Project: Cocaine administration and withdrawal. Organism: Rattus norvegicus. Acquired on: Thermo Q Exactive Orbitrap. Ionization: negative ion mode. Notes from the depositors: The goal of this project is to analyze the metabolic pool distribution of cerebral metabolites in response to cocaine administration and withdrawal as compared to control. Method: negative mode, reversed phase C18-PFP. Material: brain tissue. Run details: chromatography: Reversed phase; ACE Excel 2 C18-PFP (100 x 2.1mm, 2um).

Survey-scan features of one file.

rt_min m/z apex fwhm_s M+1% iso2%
0.72 438.0 4.1e4 2 - -
0.73 154.0 4.7e5 3 - -
0.73 496.1 1.2e5 3 30 6
0.73 114.0 4.0e5 3 10 -
0.74 375.0 1.2e5 2 - -
0.76 225.1 5.2e4 3 18 -
0.77 365.1 4.6e4 5 24 -
0.78 408.0 9.3e4 3 21 4
0.78 253.1 1.3e6 3 10 3
0.78 507.0 1.4e5 2 21 -
0.79 427.1 1.6e5 2 13 -
0.80 548.9 4.3e4 3 39 -
0.81 503.0 1.6e6 2 18 4
0.81 677.1 1.9e5 2 30 8
0.81 549.0 5.6e4 4 30 -
0.81 389.1 1.3e5 2 17 -
0.83 196.1 4.5e4 2 - -
0.83 197.0 5.6e4 2 11 -
0.84 116.0 5.3e5 2 6 1
0.84 222.0 6.2e4 2 12 5
0.85 304.0 1.7e5 3 11 6
0.85 179.0 1.2e5 2 10 -
0.86 665.1 8.3e5 2 27 8
0.87 382.1 3.1e5 2 18 4
0.87 151.0 2.8e5 2 9 2
0.87 817.0 6.4e4 2 30 -
0.87 533.8 5.9e4 2 - -
0.90 415.2 1.9e5 3 19 4
0.91 665.1 7.1e5 3 - -
0.94 283.1 8.8e4 2 13 2
0.94 201.1 4.7e4 3 12 -
0.94 196.1 4.3e4 2 - -
0.96 305.0 1.5e5 2 10 2
0.99 181.0 1.2e5 2 8 -
0.99 363.1 5.4e4 2 16 4
0.99 111.0 4.0e4 2 - -
1.01 827.1 1.1e6 5 31 10
1.02 755.1 8.7e4 3 26 10
1.02 349.2 4.2e4 2 18 11
1.03 978.9 1.2e5 2 37 16
